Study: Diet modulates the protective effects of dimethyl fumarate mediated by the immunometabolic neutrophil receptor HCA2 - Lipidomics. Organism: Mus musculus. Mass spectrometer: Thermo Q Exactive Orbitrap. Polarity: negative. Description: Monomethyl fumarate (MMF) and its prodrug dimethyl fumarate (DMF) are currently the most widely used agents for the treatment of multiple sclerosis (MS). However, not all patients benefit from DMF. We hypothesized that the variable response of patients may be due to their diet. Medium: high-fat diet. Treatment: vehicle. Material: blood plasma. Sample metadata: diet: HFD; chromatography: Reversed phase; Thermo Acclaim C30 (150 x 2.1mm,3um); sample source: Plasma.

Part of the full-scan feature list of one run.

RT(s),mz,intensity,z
267,524.3375,5.3e4,-
268,466.3319,3.4e5,1
268,444.3168,4.7e4,-
268,974.5675,4.2e4,1
268,662.4430,4.0e4,-
268,459.3493,3.8e4,-
268,367.2861,3.7e4,1
270,776.5173,1.1e5,1
270,511.3477,9.2e4,1
270,722.4645,8.4e4,1
270,727.4459,5.4e4,1
272,447.3492,2.4e5,1
272,591.4650,2.1e5,1
272,469.3311,1.3e5,1
272,613.4474,5.5e4,1
272,539.3731,4.5e4,-
273,501.3155,7.9e5,1
273,403.3590,3.8e4,-
275,569.3037,5.7e4,1
277,423.3281,1.4e5,1
277,427.3590,5.2e4,1
279,589.3197,6.0e4,-
279,435.3491,5.0e4,1
279,485.3391,4.5e4,-
279,703.5077,3.9e4,-
279,509.3295,3.5e4,-
280,463.2900,1.7e5,1
280,929.5822,1.7e5,1
280,545.2933,1.5e5,1
280,562.2837,5.4e4,1
280,749.2569,5.4e4,-
280,613.2809,5.2e4,-
280,681.2694,4.6e4,1
280,696.4627,3.9e4,-
282,449.3648,5.8e5,1
282,967.5741,3.5e5,1
282,471.3468,3.2e5,1
282,1165.6871,2.5e5,1
282,994.5935,2.3e5,1
282,588.8994,1.9e5,1
282,977.6037,1.3e5,1
282,931.5949,1.2e5,1
282,323.2208,1.1e5,-
282,656.8872,9.7e4,-
282,431.3539,8.8e4,1
282,340.2114,8.0e4,-
282,255.2335,7.5e4,-
282,493.3912,7.4e4,-
282,665.3574,7.1e4,1
282,533.4562,6.4e4,-
282,632.9255,5.7e4,-
282,709.4348,5.5e4,1
282,799.1351,5.3e4,-
282,1225.7818,5.3e4,1
282,646.8591,4.4e4,-
282,724.8753,4.2e4,-
282,751.9218,4.2e4,-
282,515.3737,4.1e4,-
282,510.8826,4.1e4,-
282,459.1965,4.1e4,-
282,539.3345,4.0e4,-
282,700.9136,3.6e4,-
282,1095.5017,3.6e4,-
282,669.4322,3.5e4,-
282,607.3223,3.4e4,-
282,466.9394,3.4e4,-
283,361.1640,2.1e5,1
283,355.1588,1.8e5,-
283,520.9114,1.7e5,1
283,293.1763,1.7e5,1
283,378.1541,9.5e4,1
283,602.9150,7.3e4,1
283,452.9239,7.3e4,-
283,563.4327,7.2e4,1
283,311.1691,6.0e4,-
283,564.9374,5.7e4,-
283,615.9466,5.4e4,1
283,670.9031,5.3e4,-
283,578.8706,5.1e4,-
283,683.9344,5.0e4,-
283,475.3285,4.2e4,-
283,496.9500,3.7e4,-
283,687.3392,3.6e4,1
286,495.3468,1.2e5,1
286,515.3306,1.0e5,1
286,547.9588,8.6e4,1
286,459.3280,7.3e4,-
286,534.9272,6.4e4,-
286,595.4366,4.1e4,1
286,718.4472,3.6e4,1
287,381.1746,2.0e5,-
287,441.0889,1.9e5,1
287,281.2490,1.9e5,-
287,349.2366,1.4e5,-
287,366.2267,9.5e4,-
287,474.3677,6.9e4,-
287,834.5532,5.3e4,-
287,495.4068,4.8e4,1
287,689.1757,4.5e4,-
287,485.2118,4.2e4,-
287,757.1625,4.1e4,-
287,621.1876,3.9e4,-
287,636.4322,3.9e4,-
287,690.3988,3.6e4,-
287,553.1998,3.4e4,-
289,622.4106,2.3e5,1
289,562.3892,2.2e5,1
289,664.3831,1.9e5,1
289,732.3709,1.3e5,1
289,800.3589,1.0e5,1
289,936.3344,8.9e4,1
289,868.3467,8.5e4,1
289,311.2961,8.5e4,1
289,1004.3211,6.4e4,1
289,663.4739,5.2e4,1
289,1072.3096,4.5e4,-
289,729.1812,4.3e4,1
291,701.5283,8.3e4,-
291,603.4521,4.4e4,-
297,603.3912,1.3e5,-
299,473.3644,2.6e5,-
299,475.3796,2.3e5,-
299,648.4254,1.6e5,-
299,545.4212,1.0e5,-
301,1157.5609,7.9e5,1
301,1441.8904,7.5e5,1
301,523.2632,7.3e5,1
301,645.3061,2.8e5,-
301,435.3480,2.1e5,-
301,591.2507,1.8e5,-
301,727.2264,1.7e5,-
301,1011.5571,1.7e5,-
301,985.6064,1.7e5,1
301,751.2704,1.6e5,-
301,1147.5338,1.5e5,-
301,588.4042,1.4e5,-
301,731.2383,1.3e5,-
301,1053.2318,1.0e5,-
301,465.5717,8.5e4,-
301,487.3788,7.8e4,-
302,1225.5470,5.4e5,1
302,805.2425,4.7e5,1
302,491.3199,4.2e5,1
302,987.6206,4.1e5,1
302,832.2894,3.7e5,1
302,713.2938,2.8e5,1
302,595.2629,2.6e5,-
302,1293.5345,2.3e5,1
302,663.2507,2.1e5,-
302,781.2810,2.1e5,-
302,849.2686,1.7e5,-
302,1133.6003,1.6e5,-
302,1080.5477,1.3e5,-
302,900.2781,1.3e5,-
302,799.2245,1.2e5,-
302,618.2697,1.1e5,-
302,968.2639,8.2e4,-
304,593.4792,5.6e5,-
304,873.2295,3.7e5,1
304,941.2176,2.5e5,1
304,659.2389,1.9e5,-
304,795.2135,1.4e5,-
304,887.2468,1.3e5,-
304,1077.1931,1.1e5,-
304,819.2577,9.0e4,-
304,341.9996,8.0e4,-
304,685.2426,7.4e4,-
306,778.5306,2.7e5,1
306,1009.2048,1.9e5,1
306,574.4566,1.7e5,-
306,615.4618,1.3e5,-
306,985.2451,1.2e5,-
306,917.2573,1.0e5,-
308,752.5149,1.5e5,1
308,405.1894,4.8e4,-
309,540.3318,4.8e4,-
311,442.0936,4.0e4,-
312,509.3308,4.3e5,1
312,594.4829,1.6e5,-
312,550.3523,6.7e4,-
312,911.5699,5.5e4,-
312,505.3360,4.8e4,-
312,700.9131,4.5e4,-
312,780.2035,3.6e4,-
315,951.5779,8.1e5,1
315,978.5967,2.8e5,1
315,1005.6336,1.0e5,-
315,455.3901,7.8e4,-
315,937.5837,7.6e4,-
315,564.9370,6.4e4,-
315,724.8744,6.4e4,-
315,1029.5944,6.3e4,-
315,471.3458,6.0e4,-
315,631.4567,3.6e4,-
315,663.4238,3.5e4,-
317,573.4533,3.8e5,-
317,508.3569,1.8e5,1
317,609.4745,1.3e5,1
317,595.4356,1.1e5,1
317,535.3083,8.7e4,-
